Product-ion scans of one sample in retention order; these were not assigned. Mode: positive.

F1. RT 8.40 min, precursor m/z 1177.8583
215.175 Th, 1
339.261 Th, 7
340.263 Th, 2
357.271 Th, 100
358.274 Th, 25
359.277 Th, 4
375.281 Th, 17
376.284 Th, 4
393.290 Th, 2
767.565 Th, 2
768.572 Th, 1
785.576 Th, 8
786.577 Th, 4
787.581 Th, 1

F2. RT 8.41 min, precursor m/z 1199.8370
413.257 Th, 2
415.273 Th, 100
416.276 Th, 26
417.280 Th, 4
433.282 Th, 12
434.287 Th, 4
807.555 Th, 16
808.559 Th, 10
809.562 Th, 2

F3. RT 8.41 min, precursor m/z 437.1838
119.085 Th, 8
181.119 Th, 8
299.247 Th, 11
303.112 Th, 13
333.226 Th, 9
357.265 Th, 17
375.246 Th, 15
376.257 Th, 10
378.269 Th, 8
409.181 Th, 9
411.183 Th, 9
429.199 Th, 8
435.261 Th, 65
437.182 Th, 100

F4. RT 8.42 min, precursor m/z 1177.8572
195.132 Th, 1
321.250 Th, 1
339.259 Th, 7
340.264 Th, 2
357.271 Th, 100
358.274 Th, 28
359.277 Th, 3
375.281 Th, 17
376.284 Th, 5
393.291 Th, 1
767.561 Th, 2
785.576 Th, 10
786.576 Th, 5
787.581 Th, 1

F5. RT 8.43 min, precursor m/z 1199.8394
413.257 Th, 8
414.260 Th, 3
415.273 Th, 100
416.276 Th, 28
417.279 Th, 4
433.282 Th, 12
434.285 Th, 5
807.557 Th, 13
808.561 Th, 6
809.559 Th, 3

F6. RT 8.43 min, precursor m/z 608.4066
161.130 Th, 9
275.195 Th, 10
357.270 Th, 100
358.275 Th, 22
402.251 Th, 11
410.250 Th, 12
411.257 Th, 13
429.219 Th, 25
431.237 Th, 30
447.230 Th, 29
448.237 Th, 12
449.247 Th, 35
450.248 Th, 18
467.255 Th, 13

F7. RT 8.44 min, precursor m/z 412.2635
107.084 Th, 19
117.068 Th, 8
119.084 Th, 100
135.078 Th, 13
147.113 Th, 9
159.111 Th, 7
161.129 Th, 7
175.146 Th, 6
201.157 Th, 11
215.173 Th, 10
238.240 Th, 12
247.165 Th, 7
357.272 Th, 35
358.275 Th, 13

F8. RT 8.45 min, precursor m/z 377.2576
107.084 Th, 34
119.085 Th, 33
121.099 Th, 29
133.099 Th, 34
135.115 Th, 49
147.114 Th, 47
149.129 Th, 34
161.128 Th, 49
175.144 Th, 38
201.158 Th, 34
215.175 Th, 38
357.270 Th, 100
358.270 Th, 36
377.256 Th, 36

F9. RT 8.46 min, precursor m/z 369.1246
117.032 Th, 26
136.049 Th, 18
137.057 Th, 12
145.025 Th, 91
149.055 Th, 9
161.056 Th, 24
175.071 Th, 7
177.051 Th, 100
178.056 Th, 11
221.053 Th, 7
225.086 Th, 16
253.080 Th, 25
285.105 Th, 24
355.253 Th, 8

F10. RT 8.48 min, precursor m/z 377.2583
107.084 Th, 39
121.099 Th, 30
133.099 Th, 38
135.115 Th, 77
147.114 Th, 62
149.130 Th, 49
159.113 Th, 30
161.129 Th, 57
175.145 Th, 42
201.159 Th, 43
215.174 Th, 41
261.179 Th, 36
357.271 Th, 100
377.257 Th, 39

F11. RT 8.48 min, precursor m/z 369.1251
117.033 Th, 23
137.056 Th, 12
145.025 Th, 89
146.031 Th, 13
149.059 Th, 6
151.073 Th, 9
161.057 Th, 18
177.050 Th, 100
178.052 Th, 7
219.065 Th, 7
221.054 Th, 9
253.082 Th, 24
270.076 Th, 7
285.105 Th, 21

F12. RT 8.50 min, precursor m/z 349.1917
123.042 Th, 14
137.125 Th, 7
151.114 Th, 7
179.139 Th, 7
185.024 Th, 9
195.116 Th, 7
203.183 Th, 8
208.028 Th, 7
224.173 Th, 7
225.120 Th, 8
242.094 Th, 8
302.210 Th, 7
332.194 Th, 9
349.190 Th, 100

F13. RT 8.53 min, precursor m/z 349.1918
119.089 Th, 5
123.042 Th, 17
136.103 Th, 5
141.061 Th, 5
145.096 Th, 5
173.082 Th, 7
181.007 Th, 5
206.200 Th, 5
245.075 Th, 7
272.150 Th, 5
302.203 Th, 5
313.176 Th, 6
330.198 Th, 5
349.193 Th, 100

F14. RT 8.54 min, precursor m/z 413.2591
103.053 Th, 4
107.085 Th, 20
111.045 Th, 4
117.069 Th, 5
119.084 Th, 100
120.088 Th, 11
133.064 Th, 8
135.078 Th, 18
135.113 Th, 4
215.173 Th, 4
357.272 Th, 11
358.274 Th, 6
397.304 Th, 10
413.260 Th, 15

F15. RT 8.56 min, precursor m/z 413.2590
107.083 Th, 23
109.100 Th, 8
117.070 Th, 10
119.084 Th, 100
133.061 Th, 7
135.079 Th, 20
161.129 Th, 13
173.129 Th, 7
181.120 Th, 7
213.161 Th, 8
357.269 Th, 8
358.277 Th, 6
397.301 Th, 10
413.258 Th, 38

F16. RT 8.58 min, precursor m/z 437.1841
135.080 Th, 11
204.187 Th, 8
215.140 Th, 8
268.259 Th, 14
295.147 Th, 14
299.250 Th, 59
303.113 Th, 9
333.197 Th, 9
333.226 Th, 16
357.232 Th, 10
357.266 Th, 8
419.311 Th, 8
435.260 Th, 100
437.187 Th, 89

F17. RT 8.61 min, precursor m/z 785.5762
189.159 Th, 6
195.133 Th, 4
215.174 Th, 7
229.190 Th, 5
243.206 Th, 6
247.161 Th, 5
339.261 Th, 12
349.191 Th, 8
355.259 Th, 7
357.270 Th, 100
358.273 Th, 33
359.275 Th, 8
415.272 Th, 5
437.185 Th, 5

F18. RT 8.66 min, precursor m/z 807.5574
119.087 Th, 3
349.194 Th, 4
377.250 Th, 3
391.108 Th, 3
413.256 Th, 15
414.259 Th, 5
415.272 Th, 100
415.352 Th, 7
416.277 Th, 23
417.268 Th, 6
433.284 Th, 9
434.285 Th, 5
437.183 Th, 6
438.183 Th, 3

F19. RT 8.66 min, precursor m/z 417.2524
105.067 Th, 11
107.083 Th, 14
109.100 Th, 13
119.083 Th, 100
120.086 Th, 21
133.063 Th, 15
135.077 Th, 24
147.112 Th, 13
159.114 Th, 14
161.091 Th, 11
187.142 Th, 9
397.298 Th, 14
415.273 Th, 43
417.251 Th, 18

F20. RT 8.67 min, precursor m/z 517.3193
62.954 Th, 16
121.036 Th, 28
139.048 Th, 100
140.051 Th, 39
141.071 Th, 17
184.070 Th, 18
316.169 Th, 17
357.270 Th, 23
415.287 Th, 17
431.243 Th, 35
432.236 Th, 18
449.246 Th, 22
515.252 Th, 17
515.323 Th, 25

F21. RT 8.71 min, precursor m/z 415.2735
91.055 Th, 6
107.085 Th, 16
117.069 Th, 6
119.084 Th, 100
120.087 Th, 18
133.063 Th, 11
135.080 Th, 19
145.098 Th, 6
147.116 Th, 6
161.124 Th, 8
215.173 Th, 6
357.268 Th, 7
413.256 Th, 8
415.272 Th, 31

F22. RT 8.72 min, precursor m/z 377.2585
119.083 Th, 40
133.099 Th, 45
135.115 Th, 55
149.131 Th, 48
159.112 Th, 41
161.130 Th, 40
175.145 Th, 42
189.157 Th, 35
201.161 Th, 33
247.164 Th, 36
339.257 Th, 31
357.272 Th, 100
358.273 Th, 40
377.260 Th, 36

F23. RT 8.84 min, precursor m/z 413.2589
98.974 Th, 8
104.057 Th, 9
105.069 Th, 9
107.084 Th, 9
117.070 Th, 13
119.084 Th, 100
120.088 Th, 16
133.063 Th, 21
135.078 Th, 14
147.113 Th, 7
157.103 Th, 7
173.094 Th, 10
289.208 Th, 8
413.253 Th, 9

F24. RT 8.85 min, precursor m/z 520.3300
98.986 Th, 3
104.106 Th, 20
124.998 Th, 6
139.049 Th, 7
184.069 Th, 100
185.073 Th, 10
323.221 Th, 5
330.068 Th, 3
337.261 Th, 3
502.313 Th, 4
502.412 Th, 3
502.462 Th, 3
517.341 Th, 5
520.326 Th, 24

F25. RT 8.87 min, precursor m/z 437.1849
127.060 Th, 7
130.098 Th, 7
159.112 Th, 12
165.092 Th, 12
166.033 Th, 7
176.093 Th, 8
182.062 Th, 9
187.147 Th, 7
273.214 Th, 10
303.117 Th, 18
349.197 Th, 10
352.238 Th, 10
435.260 Th, 20
437.186 Th, 100

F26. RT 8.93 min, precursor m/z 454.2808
95.085 Th, 16
145.101 Th, 22
147.119 Th, 15
155.007 Th, 22
165.091 Th, 18
166.079 Th, 20
184.117 Th, 16
187.144 Th, 17
190.161 Th, 17
201.159 Th, 17
203.178 Th, 20
282.271 Th, 15
313.267 Th, 100
314.271 Th, 18

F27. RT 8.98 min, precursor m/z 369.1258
117.035 Th, 15
137.056 Th, 9
145.027 Th, 100
151.034 Th, 9
151.076 Th, 9
161.056 Th, 20
177.052 Th, 90
178.053 Th, 9
221.056 Th, 16
225.087 Th, 12
253.081 Th, 28
255.087 Th, 10
285.101 Th, 29
309.172 Th, 8

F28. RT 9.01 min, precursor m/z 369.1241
117.032 Th, 23
137.057 Th, 31
145.025 Th, 100
146.028 Th, 14
149.054 Th, 12
151.072 Th, 18
161.055 Th, 31
177.049 Th, 95
178.052 Th, 16
189.158 Th, 14
219.066 Th, 16
221.055 Th, 17
253.079 Th, 28
285.104 Th, 40

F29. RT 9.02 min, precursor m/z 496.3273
80.886 Th, 11
139.047 Th, 22
139.070 Th, 17
147.077 Th, 16
155.076 Th, 16
161.132 Th, 16
165.085 Th, 25
184.071 Th, 100
194.998 Th, 16
201.120 Th, 13
203.171 Th, 11
260.245 Th, 11
307.126 Th, 11
313.267 Th, 13

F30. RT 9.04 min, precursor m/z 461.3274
110.103 Th, 7
135.085 Th, 5
141.064 Th, 63
142.065 Th, 5
147.116 Th, 7
151.072 Th, 5
165.087 Th, 11
173.133 Th, 10
176.992 Th, 6
251.027 Th, 4
290.282 Th, 7
322.270 Th, 8
414.307 Th, 5
461.328 Th, 100

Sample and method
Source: Homo sapiens
Acquired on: maXis
Study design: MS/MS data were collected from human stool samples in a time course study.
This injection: material: stool; method: maXis instrument, MS/MS
Study: Human Stool Study from Human Stool
